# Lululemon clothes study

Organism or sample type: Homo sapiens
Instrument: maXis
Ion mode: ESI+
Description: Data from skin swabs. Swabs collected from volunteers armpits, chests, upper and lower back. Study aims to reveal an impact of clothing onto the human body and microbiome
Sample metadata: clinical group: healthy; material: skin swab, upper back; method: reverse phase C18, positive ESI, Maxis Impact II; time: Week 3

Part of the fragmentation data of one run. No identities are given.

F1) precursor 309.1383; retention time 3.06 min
#1 307.152/100
#2 291.103/70
#3 263.104/66
#4 237.090/54
#5 292.107/53
#6 241.093/52
#7 113.057/48
#8 291.158/42
#9 291.193/41
#10 289.144/40
#11 145.065/32
#12 221.157/32
#13 291.222/32
#14 139.130/32
#15 263.128/29
#16 266.136/29
#17 293.120/28
#18 170.057/27
#19 244.114/26
#20 307.192/26
#21 307.300/26
#22 127.112/25
#23 150.101/25
#24 178.047/25
#25 248.178/25
#26 93.067/25
#27 177.126/25
#28 181.085/25

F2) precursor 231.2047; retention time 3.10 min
#1 231.204/100
#2 170.153/87
#3 197.117/47
#4 171.085/33
#5 109.099/29
#6 155.083/29
#7 177.091/29
#8 189.108/28
#9 169.082/26
#10 188.126/25
#11 113.049/24
#12 214.150/24
#13 216.169/24
#14 214.182/21
#15 125.101/20
#16 215.127/20
#17 145.096/19
#18 190.051/18
#19 171.160/17
#20 213.108/16
#21 151.076/13
#22 185.972/5

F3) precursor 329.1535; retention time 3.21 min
#1 329.158/100
#2 211.074/33
#3 311.125/17
#4 313.090/11
#5 212.077/9
#6 100.053/9
#7 277.175/9
#8 160.130/8
#9 165.057/8
#10 125.100/8
#11 155.063/8
#12 213.079/8
#13 153.093/8
#14 187.094/7
#15 293.211/7
#16 313.198/7
#17 327.139/7
#18 184.792/7
#19 251.120/7
#20 275.099/7
#21 286.124/7
#22 294.174/7
#23 177.062/7
#24 252.163/7
#25 268.096/7
#26 206.125/6
#27 269.055/6
#28 291.210/6

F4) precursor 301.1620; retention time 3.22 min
#1 301.162/100
#2 227.123/34
#3 163.113/29
#4 188.012/27
#5 191.148/27
#6 212.072/27
#7 99.043/26
#8 133.099/25
#9 127.150/24
#10 186.064/24
#11 267.161/24
#12 147.108/23
#13 237.175/23
#14 113.059/23
#15 255.113/23
#16 93.069/22
#17 241.126/22
#18 299.197/22
#19 149.127/21
#20 159.111/21
#21 191.108/21
#22 204.171/21
#23 161.115/21
#24 285.168/19
#25 146.057/18
#26 178.070/18
#27 136.929/18
#28 239.154/18

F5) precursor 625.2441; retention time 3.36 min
#1 181.049/100
#2 265.148/73
#3 343.103/72
#4 182.054/50
#5 343.063/39
#6 367.207/36
#7 247.130/29
#8 295.078/29
#9 538.300/29
#10 596.822/29
#11 622.020/29
#12 86.095/28
#13 617.658/28
#14 245.101/28
#15 310.061/28
#16 207.139/26
#17 183.064/26
#18 267.128/26
#19 215.102/25
#20 309.164/25
#21 351.214/25
#22 459.748/25
#23 233.093/23
#24 435.103/23
#25 509.212/23
#26 119.071/23
#27 151.074/23
#28 157.063/23

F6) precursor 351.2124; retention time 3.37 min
#1 351.214/100
#2 109.026/13
#3 349.156/9
#4 333.209/9
#5 271.140/8
#6 105.072/8
#7 121.044/7
#8 115.069/7
#9 328.152/7
#10 251.121/7
#11 203.035/6
#12 277.138/6
#13 157.123/6
#14 189.086/6
#15 349.219/6
#16 107.089/6
#17 137.094/6
#18 215.102/6
#19 216.102/6
#20 286.128/6
#21 99.045/6
#22 333.183/5
#23 223.128/5
#24 227.123/5
#25 231.057/5
#26 237.151/5
#27 239.093/5
#28 249.152/5

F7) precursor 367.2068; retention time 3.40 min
#1 367.209/100
#2 251.125/26
#3 349.202/22
#4 365.193/19
#5 253.132/14
#6 309.163/12
#7 349.260/11
#8 293.138/9
#9 129.054/9
#10 365.238/9
#11 209.112/8
#12 125.097/8
#13 183.100/8
#14 347.174/8
#15 350.235/8
#16 178.118/8
#17 275.149/8
#18 215.160/7
#19 163.141/7
#20 199.091/7
#21 211.130/7
#22 282.143/7
#23 136.079/6
#24 233.153/6
#25 241.126/6
#26 247.138/6
#27 348.226/6
#28 309.233/6

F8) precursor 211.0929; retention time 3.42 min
#1 211.093/100
#2 149.058/30
#3 191.038/19
#4 201.079/17
#5 111.046/16
#6 113.063/15
#7 105.033/14
#8 207.030/14
#9 108.074/14
#10 174.127/13
#11 193.105/13
#12 165.021/12
#13 167.074/12
#14 150.089/12
#15 175.143/11
#16 91.058/10
#17 133.101/10
#18 139.111/10
#19 150.067/9
#20 151.091/9
#21 153.089/9
#22 195.097/9
#23 152.119/8
#24 192.097/8
#25 99.073/8
#26 164.998/7

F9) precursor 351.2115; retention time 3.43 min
#1 351.212/100
#2 235.093/26
#3 333.206/11
#4 251.125/10
#5 349.194/10
#6 93.039/9
#7 286.067/9
#8 334.215/9
#9 129.100/8
#10 333.169/8
#11 293.135/8
#12 86.099/8
#13 97.068/7
#14 239.123/7
#15 221.123/7
#16 237.141/7
#17 255.106/7
#18 270.026/7
#19 172.118/7
#20 317.209/7
#21 100.083/6
#22 212.092/6
#23 255.160/6
#24 279.203/6
#25 159.094/6
#26 203.142/6
#27 232.139/6
#28 331.131/6

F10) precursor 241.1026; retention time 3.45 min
#1 241.104/100
#2 207.140/25
#3 99.042/19
#4 218.100/17
#5 109.064/17
#6 127.035/17
#7 177.126/17
#8 179.132/17
#9 149.059/16
#10 175.996/16
#11 183.139/15
#12 155.033/15
#13 155.100/15
#14 225.151/15
#15 152.143/13
#16 205.186/11
#17 223.170/11
#18 165.082/10
#19 223.098/10
#20 93.070/10
#21 140.104/10
#22 151.079/10
#23 225.108/9
#24 209.153/8
#25 205.037/7
#26 127.069/7
#27 222.278/6

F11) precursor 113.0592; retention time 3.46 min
#1 113.060/100
#2 97.765/5

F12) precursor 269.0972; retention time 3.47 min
#1 269.099/100
#2 253.141/8
#3 267.169/8
#4 212.916/7
#5 250.112/7
#6 188.074/7
#7 251.168/7
#8 175.146/7
#9 198.133/7
#10 141.094/6
#11 164.104/6
#12 110.031/6
#13 251.193/6
#14 165.115/6
#15 262.200/6
#16 99.083/6
#17 125.059/6
#18 225.126/6
#19 250.149/6
#20 124.121/5
#21 173.099/5
#22 206.125/5
#23 194.036/5
#24 105.076/4
#25 225.099/4
#26 233.153/4
#27 249.139/4
#28 208.129/4

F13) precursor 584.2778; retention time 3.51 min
#1 184.073/100
#2 181.050/61
#3 327.168/28
#4 207.153/26
#5 301.059/26
#6 345.142/26
#7 175.157/25
#8 297.109/25
#9 366.156/25
#10 373.144/24
#11 411.149/24
#12 123.036/23
#13 151.035/23
#14 154.060/23
#15 295.107/22
#16 315.156/22
#17 211.168/22
#18 258.099/22
#19 268.086/22
#20 515.690/22
#21 543.789/22
#22 565.466/22
#23 248.088/21
#24 268.161/21
#25 557.162/21
#26 185.096/20
#27 364.161/20
#28 437.187/20

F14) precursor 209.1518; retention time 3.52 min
#1 209.151/100
#2 149.061/71
#3 127.076/42
#4 173.133/40
#5 127.109/32
#6 164.119/32
#7 109.099/28
#8 97.992/25
#9 165.130/24
#10 163.128/23
#11 191.104/22
#12 192.110/22
#13 95.051/22
#14 95.084/22
#15 109.113/22
#16 152.064/21
#17 193.125/21
#18 128.117/20
#19 133.101/20
#20 180.984/20
#21 105.035/19
#22 191.149/19
#23 175.110/18
#24 151.111/17
#25 181.083/16
#26 149.003/15
#27 99.043/15
#28 172.078/14

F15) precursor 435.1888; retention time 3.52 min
#1 435.191/100
#2 107.050/34
#3 417.194/31
#4 404.661/30
#5 224.141/27
#6 100.053/26
#7 202.113/25
#8 418.177/25
#9 121.040/24
#10 125.100/24
#11 214.115/23
#12 189.165/22
#13 261.124/22
#14 366.121/22
#15 266.149/22
#16 383.914/22
#17 432.796/22
#18 149.103/21
#19 191.104/21
#20 220.107/21
#21 233.083/21
#22 307.165/21
#23 137.071/20
#24 149.042/20
#25 245.139/20
#26 348.185/20
#27 433.330/20
#28 133.085/20

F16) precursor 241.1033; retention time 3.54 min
#1 241.102/100
#2 181.032/22
#3 129.052/17
#4 195.106/16
#5 205.137/16
#6 193.045/14
#7 207.134/14
#8 125.095/13
#9 135.117/13
#10 109.064/12
#11 113.093/12
#12 159.081/12
#13 222.157/12
#14 223.009/12
#15 179.055/12
#16 201.084/11
#17 183.137/11
#18 211.017/11
#19 217.072/11
#20 223.128/10
#21 111.080/10
#22 140.142/10
#23 163.120/10
#24 225.153/10
#25 200.165/9
#26 224.144/9
#27 223.101/8
#28 151.111/7

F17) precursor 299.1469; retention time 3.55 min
#1 299.146/100
#2 297.160/20
#3 107.048/15
#4 238.127/13
#5 237.086/12
#6 81.076/12
#7 153.093/12
#8 99.081/11
#9 281.170/11
#10 195.106/11
#11 269.143/10
#12 225.072/10
#13 276.104/10
#14 295.114/10
#15 209.112/10
#16 109.103/9
#17 212.107/9
#18 239.164/9
#19 245.023/9
#20 123.144/9
#21 167.123/9
#22 283.165/9
#23 199.023/8
#24 258.204/8
#25 99.042/8
#26 147.084/8
#27 223.125/8
#28 285.088/8

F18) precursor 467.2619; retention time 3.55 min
#1 467.260/100
#2 465.247/31
#3 172.100/26
#4 227.128/25
#5 249.147/25
#6 380.100/23
#7 431.244/22
#8 449.245/21
#9 255.179/20
#10 256.122/20
#11 127.107/20
#12 456.180/19
#13 356.086/19
#14 209.119/18
#15 139.049/17
#16 277.141/17
#17 311.137/17
#18 326.164/17
#19 421.224/17
#20 191.121/17
#21 196.067/17
#22 239.127/17
#23 101.059/16
#24 123.076/16
#25 220.101/16
#26 258.195/16
#27 292.107/16
#28 308.201/16

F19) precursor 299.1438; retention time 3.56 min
#1 299.147/100
#2 99.045/14
#3 165.090/11
#4 199.149/10
#5 255.177/10
#6 209.076/10
#7 169.089/9
#8 230.089/9
#9 279.194/9
#10 123.116/8
#11 167.115/8
#12 263.169/8
#13 85.036/8
#14 234.186/8
#15 173.091/8
#16 219.107/8
#17 261.202/8
#18 135.085/8
#19 161.092/8
#20 254.210/8
#21 205.118/7
#22 95.088/7
#23 163.113/7
#24 265.140/7
#25 266.101/7
#26 280.117/7
#27 285.101/7
#28 245.157/7

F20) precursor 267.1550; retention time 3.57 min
#1 267.156/100
#2 223.131/18
#3 249.111/17
#4 165.090/16
#5 190.131/14
#6 219.131/12
#7 221.155/11
#8 251.167/11
#9 99.077/10
#10 209.127/10
#11 135.101/10
#12 265.097/9
#13 123.098/9
#14 235.095/9
#15 147.063/8
#16 207.099/8
#17 200.083/8
#18 221.125/8
#19 127.074/7
#20 249.064/7
#21 131.087/7
#22 163.149/7
#23 173.099/7
#24 189.123/7
#25 191.110/7
#26 200.994/7
#27 210.047/7
#28 248.088/7

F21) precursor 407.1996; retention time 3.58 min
#1 407.205/100
#2 137.094/45
#3 405.196/27
#4 95.086/26
#5 101.059/25
#6 288.159/25
#7 373.246/25
#8 327.129/24
#9 389.191/24
#10 93.068/23
#11 243.116/23
#12 375.189/23
#13 375.255/23
#14 121.064/23
#15 137.062/23
#16 257.140/23
#17 286.155/23
#18 301.149/22
#19 314.146/22
#20 370.199/22
#21 282.150/21
#22 317.157/21
#23 207.107/21
#24 362.242/21
#25 171.098/20
#26 191.066/20
#27 105.070/19
#28 183.067/19

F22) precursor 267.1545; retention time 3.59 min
#1 267.155/100
#2 95.086/22
#3 251.145/22
#4 249.147/20
#5 113.097/19
#6 265.136/19
#7 137.026/18
#8 151.057/18
#9 183.093/18
#10 199.065/18
#11 123.036/17
#12 168.105/17
#13 97.062/16
#14 136.058/16
#15 157.123/16
#16 197.077/16
#17 238.145/16
#18 243.091/16
#19 153.093/15
#20 199.110/15
#21 231.153/15
#22 129.059/14
#23 211.040/14
#24 251.153/14
#25 153.063/14
#26 209.049/14
#27 223.140/14
#28 191.146/13

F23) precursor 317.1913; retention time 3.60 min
#1 317.189/100
#2 315.176/31
#3 188.075/27
#4 189.127/26
#5 125.094/25
#6 251.161/24
#7 185.036/19
#8 189.078/18
#9 105.035/18
#10 144.028/18
#11 171.095/18
#12 275.168/18
#13 107.049/17
#14 278.811/17
#15 279.160/17
#16 283.154/17
#17 315.251/17
#18 149.061/17
#19 183.008/17
#20 275.066/17
#21 235.170/16
#22 300.278/16
#23 109.103/16
#24 133.104/16
#25 254.254/16
#26 267.024/16
#27 299.184/16
#28 98.968/15

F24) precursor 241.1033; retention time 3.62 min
#1 241.103/100
#2 133.103/24
#3 223.124/18
#4 121.111/18
#5 197.111/18
#6 111.077/16
#7 139.111/16
#8 222.138/16
#9 239.068/14
#10 200.167/14
#11 207.121/14
#12 114.063/13
#13 142.051/13
#14 123.078/13
#15 141.183/13
#16 81.069/12
#17 96.044/12
#18 129.090/11
#19 109.065/11
#20 207.141/11
#21 141.089/10
#22 181.121/9
#23 125.097/8
#24 194.067/8
#25 213.090/8
#26 173.928/3

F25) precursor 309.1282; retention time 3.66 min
#1 309.128/100
#2 291.161/13
#3 251.121/10
#4 149.097/9
#5 96.087/8
#6 189.127/8
#7 194.066/8
#8 203.156/8
#9 175.079/8
#10 236.154/8
#11 110.072/8
#12 155.107/8
#13 291.189/8
#14 115.069/8
#15 135.114/8
#16 175.111/8
#17 109.101/7
#18 178.120/7
#19 182.108/7
#20 101.059/6
#21 147.081/6
#22 161.131/6
#23 172.086/6
#24 210.073/6
#25 251.094/6
#26 290.312/6
#27 136.072/6
#28 139.078/6

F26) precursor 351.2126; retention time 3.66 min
#1 351.212/100
#2 211.131/30
#3 349.198/29
#4 125.090/17
#5 283.052/14
#6 333.198/13
#7 93.069/13
#8 148.070/13
#9 153.082/13
#10 167.101/13
#11 193.127/13
#12 158.125/12
#13 165.089/12
#14 165.125/12
#15 113.059/12
#16 99.043/11
#17 163.038/11
#18 291.155/11
#19 177.088/11
#20 227.137/11
#21 233.152/11
#22 299.198/11
#23 300.166/11
#24 135.079/11
#25 214.126/11
#26 151.122/10
#27 159.096/10
#28 161.101/10

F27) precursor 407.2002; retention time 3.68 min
#1 407.204/100
#2 251.123/53
#3 405.219/40
#4 233.117/21
#5 273.127/19
#6 252.125/18
#7 353.235/18
#8 405.182/18
#9 169.087/16
#10 160.055/15
#11 207.133/14
#12 373.243/14
#13 394.269/14
#14 148.066/13
#15 129.086/13
#16 249.113/13
#17 327.063/13
#18 341.087/13
#19 165.090/12
#20 295.199/12
#21 372.238/12
#22 95.117/12
#23 99.079/12
#24 208.117/12
#25 111.080/12
#26 298.070/12
#27 101.061/11
#28 218.138/11

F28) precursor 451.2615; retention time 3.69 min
#1 451.266/100
#2 449.255/24
#3 245.139/20
#4 251.123/20
#5 433.257/17
#6 309.135/15
#7 279.153/14
#8 337.196/14
#9 279.197/13
#10 227.124/13
#11 283.167/13
#12 127.044/12
#13 147.115/12
#14 86.095/11
#15 126.092/11
#16 402.724/10
#17 283.139/10
#18 391.175/10
#19 207.098/9
#20 233.074/9
#21 396.970/9
#22 436.283/9
#23 101.061/9
#24 294.136/9
#25 387.201/9
#26 412.171/9
#27 89.055/8
#28 139.071/8

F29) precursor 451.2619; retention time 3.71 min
#1 451.266/100
#2 449.248/50
#3 435.260/22
#4 433.270/19
#5 245.140/19
#6 431.235/17
#7 210.157/16
#8 253.047/16
#9 268.161/16
#10 387.200/16
#11 109.104/15
#12 214.116/15
#13 434.269/15
#14 89.056/15
#15 250.131/15
#16 349.201/15
#17 376.143/15
#18 405.219/15
#19 443.166/15
#20 117.088/15
#21 354.236/15
#22 216.108/14
#23 391.212/14
#24 157.133/14
#25 247.135/14
#26 432.308/14
#27 107.095/13
#28 164.043/13

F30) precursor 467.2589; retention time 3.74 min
#1 467.265/100
#2 465.249/35
#3 465.282/33
#4 139.051/27
#5 449.259/24
#6 413.234/24
#7 265.143/22
#8 271.108/22
#9 156.079/21
#10 169.093/20
#11 208.083/20
#12 223.131/20
#13 239.124/20
#14 217.151/19
#15 225.162/19
#16 295.150/19
#17 341.095/19
#18 351.247/19
#19 328.213/18
#20 177.120/17
#21 189.067/17
#22 252.093/17
#23 278.120/17
#24 407.228/17
#25 415.164/17
#26 427.159/17
#27 451.264/17
#28 99.044/16

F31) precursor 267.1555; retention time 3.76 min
#1 267.154/100
#2 249.150/37
#3 265.100/24
#4 167.004/23
#5 251.126/23
#6 209.109/22
#7 111.115/20
#8 173.093/20
#9 191.104/19
#10 145.110/18
#11 195.136/18
#12 232.147/18
#13 95.092/17
#14 121.102/17
#15 224.119/17
#16 226.184/17
#17 93.069/16
#18 107.074/16
#19 127.082/16
#20 139.099/16
#21 169.098/16
#22 117.077/15
#23 181.086/15
#24 227.120/15
#25 174.085/15
#26 161.137/14
#27 176.980/14
#28 193.089/14

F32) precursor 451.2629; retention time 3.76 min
#1 451.261/100
#2 237.110/53
#3 449.254/46
#4 245.138/32
#5 261.133/30
#6 449.212/29
#7 413.214/29
#8 189.107/24
#9 227.122/21
#10 243.125/19
#11 95.085/16
#12 267.158/16
#13 276.163/16
#14 354.778/15
#15 165.092/15
#16 159.076/14
#17 225.109/14
#18 233.113/14
#19 123.082/13
#20 448.256/13
#21 174.143/13
#22 247.181/13
#23 421.203/13
#24 193.097/12
#25 223.131/12
#26 397.259/12
#27 155.105/12
#28 206.005/12

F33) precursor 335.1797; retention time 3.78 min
#1 335.184/100
#2 333.202/40
#3 316.153/36
#4 224.851/34
#5 145.108/31
#6 163.067/30
#7 243.125/30
#8 193.094/29
#9 151.096/29
#10 253.144/29
#11 319.081/29
#12 174.135/28
#13 187.150/28
#14 207.991/28
#15 240.261/28
#16 318.174/28
#17 319.170/27
#18 151.018/26
#19 125.096/25
#20 183.134/24
#21 299.202/24
#22 161.094/23
#23 249.142/23
#24 208.114/22
#25 294.201/22
#26 162.066/21
#27 176.075/21
#28 253.185/21

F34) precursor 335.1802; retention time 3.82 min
#1 335.183/100
#2 176.120/22
#3 222.080/18
#4 326.185/16
#5 221.113/15
#6 100.085/14
#7 319.131/12
#8 219.162/12
#9 325.668/12
#10 107.084/11
#11 190.964/11
#12 82.069/11
#13 333.177/11
#14 229.145/10
#15 272.204/10
#16 149.057/10
#17 163.080/10
#18 277.151/10
#19 225.123/10
#20 234.134/10
#21 235.171/10
#22 173.133/9
#23 125.068/9
#24 201.096/9
#25 236.112/9
#26 299.182/9
#27 159.114/9
#28 187.046/9

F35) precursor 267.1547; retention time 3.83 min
#1 267.158/100
#2 248.185/21
#3 257.105/19
#4 223.191/19
#5 245.042/18
#6 250.146/18
#7 209.153/17
#8 185.096/17
#9 124.112/16
#10 203.197/16
#11 205.106/16
#12 128.099/15
#13 135.081/15
#14 205.160/14
#15 83.048/13
#16 109.064/13
#17 193.122/13
#18 255.966/13
#19 111.082/13
#20 179.101/13
#21 233.147/13
#22 151.077/12
#23 184.078/12
#24 265.179/12
#25 187.109/11
#26 173.146/11
#27 249.155/10
#28 231.136/10

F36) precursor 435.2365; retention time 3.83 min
#1 435.236/100
#2 433.265/43
#3 245.145/37
#4 417.234/37
#5 290.150/31
#6 263.085/31
#7 207.101/28
#8 433.220/28
#9 213.107/27
#10 399.204/27
#11 121.067/25
#12 151.108/25
#13 400.205/25
#14 231.113/24
#15 113.057/23
#16 141.096/23
#17 167.069/23
#18 221.069/23
#19 277.171/23
#20 281.134/23
#21 335.181/23
#22 415.209/23
#23 426.193/23
#24 115.039/22
#25 136.119/22
#26 217.136/22
#27 368.121/22
#28 399.248/22

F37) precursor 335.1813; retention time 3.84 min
#1 335.181/100
#2 125.097/19
#3 318.199/12
#4 324.303/12
#5 251.196/11
#6 173.125/11
#7 122.097/11
#8 162.092/10
#9 237.092/10
#10 176.085/10
#11 189.124/10
#12 167.071/9
#13 175.067/9
#14 221.934/9
#15 229.192/9
#16 147.089/9
#17 129.095/8
#18 209.083/8
#19 181.086/8
#20 239.172/8
#21 288.125/8
#22 130.038/8
#23 186.056/8
#24 192.102/8
#25 111.083/7
#26 113.101/7
#27 287.155/7
#28 301.196/7

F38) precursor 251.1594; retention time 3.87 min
#1 251.159/100
#2 235.164/9
#3 137.099/8
#4 111.080/8
#5 187.133/7
#6 121.062/6
#7 117.071/6
#8 234.151/6
#9 205.131/6
#10 242.117/6
#11 133.097/5
#12 119.090/5
#13 186.790/5
#14 217.162/5
#15 233.147/5
#16 165.133/4
#17 209.158/4
#18 85.067/4
#19 125.056/4
#20 215.168/3
#21 209.106/3
#22 233.113/3
#23 160.092/2

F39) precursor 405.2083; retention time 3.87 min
#1 387.200/100
#2 217.143/99
#3 227.127/82
#4 385.216/78
#5 389.205/77
#6 243.120/75
#7 245.135/70
#8 245.165/67
#9 189.108/53
#10 217.107/53
#11 203.128/52
#12 205.130/48
#13 263.133/46
#14 213.108/46
#15 368.212/46
#16 225.112/44
#17 213.111/40
#18 388.198/39
#19 199.099/39
#20 228.128/35
#21 94.054/32
#22 99.079/32
#23 123.078/32
#24 245.069/30
#25 261.135/30
#26 336.194/30
#27 387.159/30
#28 244.126/29

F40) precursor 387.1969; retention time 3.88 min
#1 351.216/100
#2 181.085/97
#3 171.100/86
#4 387.196/75
#5 177.139/62
#6 207.081/60
#7 197.122/57
#8 199.146/57
#9 319.106/57
#10 113.061/54
#11 309.142/54
#12 217.021/52
#13 340.276/52
#14 370.152/52
#15 160.163/51
#16 202.076/51
#17 318.267/51
#18 213.120/49
#19 309.058/49
#20 353.175/49
#21 370.178/49
#22 129.093/48
#23 167.077/48
#24 183.096/48
#25 235.124/48
#26 371.149/48
#27 140.107/46
#28 275.162/46

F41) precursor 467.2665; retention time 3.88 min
#1 467.270/100
#2 465.241/39
#3 139.047/29
#4 449.220/27
#5 465.278/24
#6 267.152/21
#7 372.989/21
#8 251.123/20
#9 351.175/19
#10 227.159/17
#11 251.162/16
#12 165.095/15
#13 445.246/14
#14 265.143/14
#15 137.136/13
#16 149.061/13
#17 267.059/13
#18 288.125/13
#19 127.028/13
#20 178.062/13
#21 241.102/13
#22 267.129/12
#23 358.178/12
#24 409.224/12
#25 160.115/12
#26 215.130/12
#27 285.131/12
#28 450.451/12

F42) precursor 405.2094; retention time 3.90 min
#1 227.131/100
#2 217.144/56
#3 123.079/50
#4 141.094/48
#5 403.262/41
#6 373.228/39
#7 387.200/39
#8 279.180/35
#9 171.102/33
#10 223.086/33
#11 403.214/32
#12 191.148/32
#13 243.125/32
#14 269.179/32
#15 351.227/32
#16 386.227/31
#17 175.104/29
#18 195.139/29
#19 204.103/29
#20 218.104/29
#21 249.106/29
#22 349.204/29
#23 157.120/28
#24 236.143/28
#25 356.187/28
#26 389.231/28
#27 245.137/27
#28 262.132/27

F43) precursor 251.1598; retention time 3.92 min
#1 251.162/100
#2 93.072/13
#3 151.113/11
#4 125.092/11
#5 117.084/11
#6 233.101/10
#7 233.159/10
#8 112.085/9
#9 192.074/9
#10 201.115/9
#11 233.192/8
#12 110.110/7
#13 235.170/7
#14 249.186/7
#15 167.019/6
#16 215.142/6
#17 149.093/5
#18 217.177/4
#19 234.145/4
#20 248.724/3

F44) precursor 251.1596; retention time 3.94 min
#1 251.160/100
#2 125.098/21
#3 153.041/13
#4 177.133/13
#5 113.052/12
#6 133.106/11
#7 157.101/11
#8 181.110/11
#9 233.177/10
#10 108.090/10
#11 95.012/10
#12 99.081/10
#13 135.080/10
#14 99.043/9
#15 152.072/9
#16 182.108/9
#17 189.174/9
#18 175.113/9
#19 101.059/8
#20 116.000/8
#21 164.070/8
#22 215.143/8
#23 223.089/8
#24 105.068/7
#25 173.130/7
#26 177.088/7
#27 233.147/7
#28 175.025/6

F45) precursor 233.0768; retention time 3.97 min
#1 233.077/100
#2 146.105/26
#3 226.101/24
#4 98.986/22
#5 215.189/22
#6 217.110/22
#7 182.073/21
#8 212.234/21
#9 117.082/20
#10 205.080/19
#11 175.109/16
#12 199.124/16
#13 217.073/16
#14 193.127/15
#15 216.163/15
#16 216.808/14
#17 113.059/12
#18 215.139/11
#19 188.219/9

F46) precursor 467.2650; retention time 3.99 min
#1 467.269/100
#2 465.250/55
#3 251.121/45
#4 465.284/44
#5 293.136/37
#6 351.178/29
#7 449.259/28
#8 237.114/19
#9 169.114/19
#10 89.064/18
#11 300.196/17
#12 261.105/17
#13 139.081/16
#14 161.129/16
#15 97.040/15
#16 265.147/15
#17 87.042/15
#18 215.116/15
#19 243.119/15
#20 259.159/15
#21 333.153/15
#22 160.123/14
#23 199.101/14
#24 210.104/14
#25 245.140/14
#26 267.112/14
#27 437.241/14
#28 184.103/14

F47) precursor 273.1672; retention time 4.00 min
#1 273.166/100
#2 125.095/39
#3 135.065/30
#4 189.110/23
#5 113.089/22
#6 217.145/21
#7 245.083/21
#8 139.074/20
#9 193.139/20
#10 99.010/19
#11 177.083/19
#12 255.094/19
#13 107.080/19
#14 227.210/18
#15 201.059/17
#16 255.119/17
#17 93.070/17
#18 109.101/17
#19 167.113/17
#20 237.169/16
#21 183.131/15
#22 221.054/15
#23 175.101/14
#24 227.135/14
#25 257.137/14
#26 171.145/13
#27 218.156/13
#28 196.170/12

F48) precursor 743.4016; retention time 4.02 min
#1 401.291/100
#2 383.276/65
#3 402.291/36
#4 237.221/31
#5 419.297/31
#6 340.120/30
#7 384.280/24
#8 623.224/23
#9 317.110/21
#10 685.202/21
#11 160.073/21
#12 225.120/21
#13 229.045/21
#14 129.032/20
#15 352.133/20
#16 291.210/19
#17 535.112/19
#18 209.035/19
#19 244.142/18
#20 307.185/18
#21 339.134/18
#22 191.113/17
#23 321.188/17
#24 145.096/17
#25 163.058/17
#26 240.117/17
#27 259.133/17
#28 406.997/16

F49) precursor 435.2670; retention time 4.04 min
#1 435.264/100
#2 231.122/34
#3 401.221/31
#4 245.139/29
#5 213.115/24
#6 227.127/24
#7 208.065/23
#8 417.259/22
#9 157.083/21
#10 239.127/18
#11 433.263/18
#12 137.103/16
#13 189.110/16
#14 358.140/16
#15 399.207/15
#16 167.071/14
#17 186.110/14
#18 262.110/14
#19 398.243/14
#20 109.091/14
#21 123.113/14
#22 176.094/14
#23 228.124/14
#24 171.094/14
#25 246.137/14
#26 259.114/14
#27 270.134/14
#28 383.209/14

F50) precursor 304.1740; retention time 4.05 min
#1 113.061/100
#2 137.056/41
#3 284.214/41
#4 225.171/35
#5 284.127/34
#6 240.122/34
#7 170.122/28
#8 173.123/28
#9 207.190/28
#10 236.109/28
#11 302.234/28
#12 276.084/27
#13 295.124/27
#14 289.161/26
#15 147.096/25
#16 196.050/25
#17 213.050/25
#18 200.156/24
#19 231.148/24
#20 286.101/24
#21 268.141/22
#22 125.092/21
#23 189.083/21
#24 189.116/21
#25 191.140/21
#26 287.200/21
#27 155.100/20
#28 189.160/19

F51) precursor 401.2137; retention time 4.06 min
#1 401.217/100
#2 383.214/24
#3 213.112/23
#4 189.110/19
#5 227.131/17
#6 97.102/16
#7 147.116/14
#8 117.060/13
#9 171.096/13
#10 228.127/10
#11 175.099/10
#12 298.184/10
#13 340.132/10
#14 99.045/9
#15 193.077/9
#16 125.099/9
#17 206.057/9
#18 231.122/9
#19 270.180/9
#20 321.221/9
#21 191.085/9
#22 243.060/9
#23 297.146/9
#24 229.084/8
#25 238.096/8
#26 101.061/8
#27 199.062/8
#28 333.131/8
